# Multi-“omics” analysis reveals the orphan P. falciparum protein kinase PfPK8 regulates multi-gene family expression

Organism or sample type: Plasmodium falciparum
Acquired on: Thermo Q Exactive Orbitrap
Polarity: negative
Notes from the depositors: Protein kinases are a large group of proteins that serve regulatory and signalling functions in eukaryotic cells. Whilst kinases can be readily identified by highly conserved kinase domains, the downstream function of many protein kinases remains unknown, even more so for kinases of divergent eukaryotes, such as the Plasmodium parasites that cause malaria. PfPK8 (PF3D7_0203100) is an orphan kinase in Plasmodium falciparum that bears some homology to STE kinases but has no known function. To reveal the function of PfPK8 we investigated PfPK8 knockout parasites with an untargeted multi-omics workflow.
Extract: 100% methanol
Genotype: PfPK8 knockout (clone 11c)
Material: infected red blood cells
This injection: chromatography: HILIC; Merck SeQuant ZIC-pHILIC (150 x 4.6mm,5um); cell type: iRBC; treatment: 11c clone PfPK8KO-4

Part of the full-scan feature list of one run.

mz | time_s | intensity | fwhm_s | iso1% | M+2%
392.761 | 226 | 2.2e6 | 15 | 43 | -
265.148 | 226 | 1.4e6 | 10 | 18 | -
416.761 | 226 | 7.8e5 | 13 | 56 | -
786.529 | 227 | 9.2e6 | 14 | 43 | -
810.529 | 227 | 8.7e6 | 16 | 47 | 23
788.544 | 227 | 7.7e6 | 18 | 41 | -
311.169 | 227 | 5.6e6 | 11 | 18 | 5
784.513 | 227 | 5.3e6 | 15 | 42 | -
835.533 | 227 | 4.3e6 | 17 | - | -
861.549 | 227 | 4.1e6 | 17 | 53 | -
836.541 | 227 | 4.1e6 | 15 | 39 | 21
808.513 | 227 | 2.8e6 | 14 | 53 | -
859.533 | 227 | 2.5e6 | 14 | 54 | -
782.498 | 227 | 1.9e6 | 12 | 45 | -
885.549 | 227 | 1.5e6 | 16 | 50 | -
297.153 | 227 | 1.4e6 | 10 | 20 | -
833.518 | 227 | 1.3e6 | 14 | - | -
391.753 | 227 | 1.2e6 | 15 | 54 | -
758.499 | 227 | 1.1e6 | 16 | - | -
883.534 | 227 | 1.1e6 | 15 | 60 | -
911.565 | 227 | 9.8e5 | 15 | 42 | -
857.519 | 227 | 9.0e5 | 14 | 47 | -
417.768 | 227 | 7.6e5 | 16 | 38 | -
832.510 | 227 | 6.5e5 | 13 | - | -
699.496 | 227 | 5.9e5 | 17 | 32 | -
1011.763 | 227 | 5.8e5 | 17 | 67 | -
756.483 | 227 | 5.6e5 | 14 | - | -
831.502 | 227 | 5.3e5 | 12 | - | -
806.497 | 227 | 5.2e5 | 14 | - | -
863.565 | 228 | 6.1e6 | 18 | 47 | 15
393.768 | 230 | 2.1e6 | 19 | 45 | -
311.296 | 230 | 1.8e6 | 15 | 22 | -
790.549 | 230 | 9.0e5 | 19 | - | -
241.039 | 232 | 5.3e5 | 25 | - | -
283.264 | 233 | 4.3e7 | 20 | 21 | 3
279.233 | 233 | 3.8e6 | 18 | 22 | -
163.062 | 233 | 9.7e5 | 31 | - | -
303.233 | 233 | 8.7e5 | 16 | 27 | -
329.249 | 233 | 8.2e5 | 12 | 24 | -
305.249 | 233 | 6.5e5 | 16 | 14 | -
329.270 | 233 | 5.5e5 | 18 | 32 | 33
255.205 | 233 | 5.0e5 | 5 | - | -
887.562 | 233 | 5.0e5 | 19 | - | -
281.249 | 235 | 3.0e7 | 15 | 20 | -
269.249 | 235 | 3.3e6 | 14 | 20 | -
511.304 | 235 | 2.2e6 | 13 | 31 | -
509.288 | 235 | 1.0e6 | 11 | 24 | -
483.273 | 236 | 1.6e6 | 12 | 28 | -
255.233 | 237 | 4.3e7 | 19 | 18 | 2
277.217 | 237 | 1.4e6 | 14 | 17 | 5
225.025 | 237 | 7.8e5 | 35 | - | -
297.047 | 238 | 1.1e7 | 33 | 24 | 15
223.028 | 238 | 7.7e6 | 36 | - | -
371.066 | 238 | 5.4e6 | 30 | 34 | 19
241.217 | 238 | 1.4e6 | 13 | 18 | -
224.028 | 238 | 1.2e6 | 39 | - | -
445.085 | 238 | 1.2e6 | 31 | 40 | -
253.217 | 238 | 1.1e6 | 14 | 25 | -
285.207 | 238 | 6.9e5 | 9 | 21 | -
91.022 | 238 | 5.3e5 | 14 | - | -
463.095 | 238 | 5.0e5 | 21 | 39 | 27
165.041 | 239 | 4.9e6 | 39 | - | -
313.078 | 239 | 3.6e6 | 34 | - | -
712.492 | 239 | 1.3e6 | 50 | - | -
269.212 | 239 | 8.4e5 | 11 | 17 | -
267.233 | 239 | 5.8e5 | 15 | - | -
299.026 | 239 | 5.2e5 | 27 | - | -
736.491 | 239 | 5.2e5 | 20 | 46 | -
868.571 | 239 | 4.8e5 | 28 | 59 | -
389.076 | 240 | 1.1e6 | 29 | 36 | 23
149.009 | 240 | 4.9e5 | 36 | - | -
271.191 | 242 | 8.6e5 | 10 | 16 | -
315.058 | 244 | 1.3e6 | 33 | - | -
844.570 | 244 | 1.1e6 | 43 | 53 | -
257.176 | 244 | 1.1e6 | 10 | 15 | -
738.507 | 244 | 1.0e6 | 41 | - | -
639.519 | 244 | 5.4e5 | 28 | - | -
299.186 | 244 | 4.7e5 | 11 | - | -
199.170 | 245 | 2.0e6 | 10 | 13 | -
663.520 | 245 | 7.5e5 | 34 | - | -
315.076 | 245 | 5.1e5 | 34 | 21 | -
314.079 | 246 | 8.9e5 | 38 | - | -
637.504 | 246 | 7.8e5 | 35 | - | -
253.075 | 246 | 7.1e5 | 15 | - | -
166.040 | 246 | 4.8e5 | 29 | - | -
255.197 | 246 | 4.7e5 | 19 | - | -
243.160 | 247 | 1.3e6 | 9 | 14 | -
241.181 | 247 | 5.6e5 | 9 | 18 | -
713.494 | 247 | 5.5e5 | 49 | - | -
820.571 | 248 | 7.1e6 | 100 | 49 | 17
716.523 | 248 | 2.9e6 | 201 | 42 | 13
818.555 | 248 | 2.5e6 | 49 | 45 | -
792.541 | 248 | 1.6e6 | 49 | - | -
742.539 | 248 | 1.6e6 | 46 | 41 | -
846.586 | 248 | 1.6e6 | 101 | 52 | -
740.523 | 248 | 1.3e6 | 51 | 47 | -
816.539 | 248 | 1.0e6 | 32 | - | -
766.534 | 248 | 8.9e5 | 50 | 42 | -
665.536 | 248 | 8.4e5 | 25 | 46 | -
764.520 | 248 | 8.1e5 | 33 | - | -
842.555 | 248 | 8.1e5 | 29 | - | -
715.513 | 248 | 6.6e5 | 39 | - | -
285.171 | 248 | 5.6e5 | 10 | 11 | -
848.601 | 249 | 1.8e6 | 172 | - | -
834.589 | 249 | 4.9e5 | 140 | - | -
794.555 | 249 | 1.5e6 | 62 | 39 | -
185.155 | 249 | 5.8e5 | 10 | 8 | -
714.508 | 250 | 1.5e6 | 49 | - | -
806.554 | 250 | 6.4e5 | 48 | - | -
227.165 | 250 | 5.3e5 | 10 | 23 | -
241.056 | 251 | 7.8e5 | 38 | 16 | -
793.545 | 251 | 7.1e5 | 52 | - | -
239.060 | 252 | 8.0e6 | 38 | - | -
229.144 | 252 | 1.6e6 | 9 | 12 | -
403.306 | 252 | 1.5e6 | 28 | - | -
240.059 | 252 | 1.4e6 | 37 | - | -
271.155 | 252 | 4.8e5 | 11 | 12 | -
171.139 | 253 | 1.7e6 | 9 | 12 | -
375.275 | 254 | 1.2e6 | 25 | - | -
849.607 | 257 | 8.4e5 | 178 | - | -
213.150 | 258 | 5.8e5 | 11 | 15 | -
215.129 | 259 | 1.8e6 | 9 | 13 | -
157.123 | 260 | 3.4e6 | 9 | 10 | -
599.320 | 260 | 9.6e5 | 16 | - | -
109.004 | 262 | 1.2e6 | 11 | - | -
205.160 | 262 | 8.5e5 | 40 | 19 | -
201.113 | 268 | 1.8e6 | 9 | 12 | -
199.134 | 268 | 5.9e5 | 10 | 18 | -
299.222 | 268 | 4.8e5 | 10 | 20 | -
109.004 | 270 | 1.3e6 | 7 | - | -
143.108 | 271 | 1.4e6 | 11 | 8 | -
285.207 | 279 | 5.6e5 | 9 | 21 | -
185.118 | 279 | 5.2e5 | 9 | 10 | -
187.098 | 280 | 2.2e6 | 8 | 10 | -
109.004 | 280 | 1.3e6 | 29 | - | -
582.341 | 280 | 5.1e5 | 13 | 28 | -
478.294 | 282 | 5.9e5 | 14 | 28 | -
129.092 | 283 | 7.1e5 | 10 | 9 | -
452.279 | 285 | 7.3e5 | 9 | 19 | -
271.191 | 285 | 7.2e5 | 7 | 19 | -
556.325 | 285 | 5.7e5 | 9 | 27 | -
171.103 | 286 | 9.2e5 | 7 | 9 | -
215.093 | 286 | 6.2e5 | 7 | 14 | -
173.082 | 287 | 1.8e6 | 6 | 11 | -
185.106 | 288 | 4.1e6 | 5 | 18 | -
634.321 | 288 | 3.3e6 | 6 | 34 | 10
739.499 | 288 | 2.2e6 | 6 | 48 | -
316.657 | 288 | 1.9e6 | 5 | 33 | -
236.614 | 288 | 1.5e6 | 7 | 28 | -
370.234 | 288 | 1.5e6 | 6 | - | -
547.733 | 288 | 1.1e6 | 6 | 54 | -
115.076 | 288 | 1.0e6 | 6 | 5 | -
713.474 | 288 | 8.5e5 | 7 | - | -
229.144 | 288 | 8.4e5 | 6 | 8 | -
364.820 | 288 | 8.1e5 | 5 | 66 | -
298.190 | 288 | 8.0e5 | 5 | 43 | -
257.176 | 288 | 7.1e5 | 6 | - | -
468.246 | 288 | 7.0e5 | 6 | 23 | -
157.087 | 288 | 6.1e5 | 6 | - | -
296.797 | 288 | 5.2e5 | 6 | 45 | -
237.125 | 288 | 5.0e5 | 7 | 10 | -
528.267 | 288 | 8.0e6 | 7 | 30 | 5
371.218 | 288 | 7.8e6 | 7 | 21 | 3
451.329 | 288 | 5.5e6 | 7 | 25 | 4
474.236 | 288 | 3.7e6 | 7 | 25 | 4
487.306 | 288 | 3.1e6 | 9 | 28 | 35
513.329 | 288 | 2.7e6 | 7 | - | -
677.497 | 288 | 2.6e6 | 6 | 38 | 9
514.327 | 288 | 1.6e6 | 7 | 22 | -
159.066 | 288 | 1.1e6 | 6 | 7 | -
498.257 | 288 | 8.1e5 | 6 | 32 | -
243.160 | 288 | 7.7e5 | 6 | 11 | -
101.061 | 288 | 6.8e5 | 7 | - | -
454.231 | 288 | 6.4e5 | 6 | 23 | -
391.208 | 288 | 5.8e5 | 6 | 19 | -
215.129 | 288 | 5.3e5 | 7 | - | -
129.056 | 289 | 5.5e5 | 28 | - | -
257.151 | 295 | 7.2e5 | 18 | - | -
109.004 | 309 | 7.9e5 | 6 | - | -
109.004 | 344 | 9.7e5 | 36 | - | -
382.173 | 347 | 7.0e5 | 60 | 22 | 2
109.004 | 354 | 1.0e6 | 11 | - | -
109.004 | 364 | 1.1e6 | 7 | - | -
109.004 | 380 | 1.2e6 | 25 | - | -
415.183 | 382 | 6.2e5 | 65 | 23 | -
109.004 | 399 | 1.4e6 | 7 | - | -
744.554 | 413 | 1.8e6 | 135 | - | -
745.558 | 424 | 7.9e5 | 114 | - | -
109.004 | 425 | 1.5e6 | 30 | - | -
353.049 | 436 | 5.3e5 | 10 | 20 | -
109.004 | 437 | 1.6e6 | 9 | - | -
109.004 | 446 | 1.7e6 | 10 | - | -
874.674 | 457 | 6.5e5 | 24 | - | -
227.202 | 460 | 5.9e6 | 52 | 16 | -
151.015 | 460 | 2.3e6 | 99 | - | -
873.670 | 460 | 1.2e6 | 21 | - | -
293.176 | 460 | 1.0e6 | 57 | 19 | -
875.684 | 460 | 8.6e5 | 26 | 46 | 14
221.082 | 460 | 5.8e5 | 25 | 14 | -
109.004 | 461 | 2.1e6 | 21 | 6 | -
114.936 | 461 | 1.9e6 | 50 | 3 | 50
129.092 | 461 | 1.4e6 | 22 | 8 | -
213.161 | 461 | 9.5e5 | 19 | 12 | 6
399.250 | 461 | 5.0e5 | 49 | 24 | -
143.108 | 462 | 7.2e5 | 23 | 11 | -
149.994 | 462 | 6.8e5 | 78 | - | -
763.561 | 463 | 3.8e6 | 9 | 45 | 16
193.051 | 463 | 8.9e5 | 15 | 11 | -
154.087 | 463 | 5.9e5 | 10 | 12 | -
241.156 | 464 | 1.7e6 | 9 | 14 | -
439.329 | 464 | 5.8e5 | 7 | 16 | -
157.123 | 464 | 5.6e5 | 85 | - | -
115.076 | 465 | 7.2e6 | 6 | 6 | -
171.103 | 465 | 9.5e5 | 10 | 12 | -
199.098 | 465 | 5.6e5 | 8 | - | -
385.234 | 466 | 2.0e7 | 6 | 21 | 3
353.049 | 466 | 1.4e7 | 5 | 21 | 4
599.320 | 466 | 3.3e6 | 5 | 32 | 5
214.145 | 466 | 2.5e6 | 5 | 10 | -
478.294 | 466 | 1.4e6 | 5 | 28 | -
597.305 | 466 | 9.1e5 | 5 | 29 | -
371.059 | 466 | 7.4e5 | 5 | 37 | -
327.229 | 466 | 6.7e5 | 5 | 22 | 5
440.311 | 466 | 6.6e5 | 5 | 26 | -
171.066 | 466 | 6.5e5 | 5 | - | -
582.341 | 466 | 6.0e5 | 5 | 32 | -
201.077 | 466 | 5.8e5 | 5 | - | -
611.403 | 466 | 5.4e5 | 5 | 45 | -
352.065 | 466 | 5.0e5 | 5 | - | -
242.176 | 466 | 4.8e5 | 6 | - | -
451.329 | 467 | 3.2e7 | 5 | 27 | 4
677.497 | 467 | 2.0e7 | 5 | 43 | 9
513.329 | 467 | 1.5e7 | 5 | 38 | 9
225.161 | 467 | 1.5e7 | 5 | 12 | 1
739.498 | 467 | 1.5e7 | 5 | 46 | 12
101.061 | 467 | 6.0e6 | 5 | 6 | -
487.306 | 467 | 3.7e6 | 7 | 28 | 35
159.066 | 467 | 2.6e6 | 5 | 9 | -
237.125 | 467 | 2.2e6 | 11 | 14 | -
121.029 | 467 | 2.2e6 | 5 | - | -
117.056 | 467 | 1.8e6 | 5 | - | -
316.657 | 467 | 1.7e6 | 5 | 39 | -
452.282 | 467 | 1.4e6 | 5 | 24 | 14
143.071 | 467 | 1.3e6 | 5 | - | -
227.140 | 467 | 1.2e6 | 5 | 6 | 14
157.051 | 467 | 1.2e6 | 6 | - | -
480.309 | 467 | 1.1e6 | 5 | 23 | -
556.325 | 467 | 7.6e5 | 5 | 24 | -
242.140 | 467 | 7.5e5 | 5 | - | -
524.300 | 467 | 7.4e5 | 5 | 29 | -
667.422 | 467 | 7.4e5 | 6 | 95 | -
145.051 | 467 | 7.4e5 | 5 | - | -
157.087 | 467 | 7.3e5 | 5 | - | -
127.076 | 467 | 7.2e5 | 5 | - | -
527.346 | 467 | 7.0e5 | 5 | 43 | -
471.262 | 467 | 6.7e5 | 7 | 40 | -
497.334 | 467 | 6.6e5 | 5 | 28 | -
805.386 | 467 | 6.4e5 | 5 | 47 | -
200.129 | 467 | 6.3e5 | 5 | - | -
571.289 | 467 | 6.1e5 | 5 | 42 | -
391.285 | 467 | 5.9e5 | 5 | 29 | -
215.093 | 467 | 5.9e5 | 11 | - | -
498.258 | 467 | 5.8e5 | 5 | 24 | -
467.324 | 467 | 5.8e5 | 6 | 24 | -
753.513 | 467 | 5.7e5 | 5 | 46 | -
596.402 | 467 | 5.5e5 | 5 | 35 | -
476.278 | 467 | 5.4e5 | 5 | - | -
391.208 | 467 | 5.2e5 | 5 | - | -
185.082 | 467 | 4.8e5 | 11 | - | -
528.267 | 468 | 8.8e6 | 6 | 30 | 6
474.235 | 468 | 7.2e6 | 5 | 25 | 5
129.056 | 468 | 3.3e6 | 5 | 8 | -
236.614 | 468 | 2.7e6 | 5 | 19 | -
138.056 | 468 | 2.5e6 | 5 | 11 | -
128.035 | 468 | 2.1e6 | 5 | 6 | -
134.047 | 468 | 1.9e6 | 5 | 5 | -
127.040 | 468 | 1.8e6 | 5 | - | -
187.109 | 468 | 1.7e6 | 6 | - | -
254.698 | 468 | 1.7e6 | 6 | 24 | -
201.124 | 468 | 1.6e6 | 5 | 10 | -
634.321 | 468 | 1.6e6 | 5 | 37 | 14
369.251 | 468 | 1.3e6 | 5 | 12 | -
87.045 | 468 | 1.0e6 | 5 | - | -
229.155 | 468 | 9.2e5 | 5 | 7 | -
99.009 | 468 | 9.1e5 | 5 | - | -
131.035 | 468 | 8.7e5 | 5 | - | -
370.234 | 468 | 8.6e5 | 6 | 16 | -
217.119 | 468 | 8.2e5 | 42 | - | -
122.025 | 468 | 7.5e5 | 4 | - | -
143.035 | 468 | 6.4e5 | 5 | - | -
85.029 | 468 | 6.1e5 | 5 | - | -
121.041 | 468 | 6.0e5 | 5 | - | -
190.054 | 468 | 5.5e5 | 5 | - | -
483.318 | 468 | 5.5e5 | 5 | 28 | -
296.082 | 468 | 5.4e5 | 5 | - | -
454.231 | 468 | 5.3e5 | 5 | 35 | -
457.246 | 468 | 5.2e5 | 6 | - | -
221.093 | 468 | 5.2e5 | 5 | - | -
525.236 | 468 | 4.9e5 | 4 | 24 | -
344.035 | 468 | 4.8e5 | 6 | - | -
243.160 | 468 | 4.7e5 | 5 | - | -
713.474 | 469 | 5.9e5 | 13 | 41 | 45
87.008 | 469 | 5.4e5 | 10 | - | -
470.254 | 469 | 4.9e5 | 7 | 49 | -
308.125 | 483 | 7.9e5 | 34 | - | -
109.004 | 484 | 9.7e5 | 8 | - | -
109.004 | 492 | 9.6e5 | 9 | 6 | -
109.004 | 502 | 8.7e5 | 6 | - | -
300.135 | 505 | 5.3e5 | 39 | - | -
89.024 | 506 | 4.8e5 | 8 | - | -
89.024 | 511 | 8.9e5 | 7 | - | -
89.024 | 518 | 1.8e6 | 7 | - | -
89.024 | 525 | 3.3e6 | 7 | - | -
89.024 | 530 | 4.5e6 | 5 | - | -
89.024 | 535 | 5.4e6 | 5 | - | -
915.596 | 535 | 8.9e5 | 111 | - | -
916.599 | 537 | 5.1e5 | 117 | - | -
237.071 | 543 | 6.5e5 | 7 | - | -
89.024 | 545 | 8.6e6 | 11 | 4 | -
220.101 | 549 | 7.1e6 | 13 | 10 | 5
613.389 | 549 | 1.7e6 | 15 | 37 | 11
458.200 | 549 | 1.0e6 | 13 | 24 | 14
109.004 | 549 | 8.2e5 | 6 | - | -
89.024 | 553 | 9.6e6 | 11 | - | -
89.024 | 559 | 8.9e6 | 13 | - | -
237.066 | 564 | 1.9e6 | 10 | - | -
237.071 | 578 | 1.3e6 | 33 | - | -
341.182 | 580 | 4.7e5 | 23 | - | -
237.066 | 581 | 2.4e6 | 6 | - | -
237.123 | 581 | 1.7e6 | 7 | - | -
237.131 | 583 | 6.9e5 | 30 | - | -
237.111 | 587 | 1.8e6 | 11 | - | -
237.060 | 587 | 1.7e6 | 14 | 8 | -
155.010 | 589 | 5.9e5 | 24 | 6 | -
237.116 | 591 | 2.6e6 | 8 | 8 | -
237.065 | 594 | 2.3e6 | 8 | 7 | -
237.124 | 594 | 1.6e6 | 8 | 10 | -
109.004 | 595 | 9.3e5 | 44 | - | -
689.428 | 597 | 2.1e6 | 132 | 38 | -
128.035 | 597 | 7.4e6 | 30 | - | -
237.059 | 598 | 1.2e6 | 12 | - | -
485.192 | 598 | 6.1e5 | 22 | 23 | -
247.093 | 602 | 4.9e5 | 24 | 14 | -
415.183 | 603 | 3.0e6 | 21 | 20 | 4
653.282 | 604 | 1.7e6 | 21 | 32 | 13
135.031 | 609 | 3.2e6 | 11 | 6 | -
237.066 | 613 | 2.4e6 | 8 | 7 | -
164.072 | 614 | 2.3e6 | 16 | 11 | -
237.111 | 614 | 1.5e6 | 10 | - | -
237.117 | 619 | 2.2e6 | 8 | - | -
237.045 | 622 | 5.3e5 | 12 | - | -
237.123 | 623 | 2.4e6 | 8 | - | -
146.046 | 626 | 1.5e6 | 26 | - | -
237.071 | 627 | 3.6e6 | 4 | - | -
237.058 | 627 | 1.5e6 | 5 | - | -
299.092 | 628 | 5.8e6 | 19 | 10 | 5
237.117 | 628 | 4.5e6 | 7 | 9 | -
1189.486 | 628 | 6.9e5 | 25 | 64 | 37
237.052 | 629 | 1.4e6 | 14 | - | -
237.091 | 631 | 3.1e8 | 21 | 9 | 4
475.190 | 631 | 2.5e7 | 21 | 21 | 11
713.289 | 632 | 1.4e6 | 26 | - | -
951.388 | 632 | 9.3e5 | 39 | - | -
123.902 | 632 | 4.7e5 | 166 | - | -
237.117 | 635 | 4.3e6 | 6 | 10 | -
237.071 | 635 | 3.7e6 | 7 | - | -
237.058 | 635 | 1.3e6 | 6 | - | -
237.123 | 639 | 1.1e6 | 8 | - | -
497.172 | 644 | 1.2e6 | 12 | 21 | 10
259.073 | 645 | 1.0e6 | 16 | 9 | 5
620.272 | 648 | 4.9e5 | 12 | 29 | 8
259.130 | 649 | 7.9e5 | 17 | 12 | -
130.087 | 651 | 6.5e6 | 15 | 7 | -
267.074 | 652 | 5.9e5 | 12 | 12 | -
451.329 | 653 | 1.5e6 | 80 | 29 | -
233.078 | 653 | 5.9e5 | 19 | 10 | -
382.173 | 657 | 4.6e6 | 17 | 19 | 3
438.236 | 657 | 5.1e5 | 20 | 25 | -
245.114 | 667 | 5.9e5 | 18 | 10 | -
332.146 | 673 | 2.1e6 | 22 | 16 | -
513.329 | 678 | 7.3e5 | 79 | - | -
514.326 | 682 | 9.5e5 | 76 | 27 | -
740.496 | 682 | 5.2e5 | 75 | - | -
185.093 | 685 | 3.8e6 | 17 | 8 | -
215.104 | 687 | 2.9e6 | 19 | 10 | 2
203.083 | 695 | 2.2e6 | 14 | 12 | -
175.072 | 699 | 6.5e5 | 19 | 7 | -
253.086 | 707 | 5.0e5 | 20 | - | -
211.084 | 712 | 1.3e6 | 20 | 9 | 1
166.054 | 712 | 1.3e6 | 89 | - | -
242.078 | 712 | 7.9e5 | 12 | - | -
205.083 | 712 | 6.3e5 | 18 | 8 | 1
225.099 | 714 | 1.0e6 | 14 | 10 | 2
165.019 | 718 | 1.4e6 | 88 | 9 | -
135.030 | 721 | 1.5e6 | 19 | - | -
251.115 | 725 | 6.5e5 | 15 | 13 | -
96.970 | 727 | 3.2e6 | 6 | - | -
305.045 | 729 | 9.4e5 | 47 | 12 | -
150.042 | 736 | 6.6e5 | 15 | 6 | -
128.072 | 739 | 6.0e5 | 14 | 8 | -
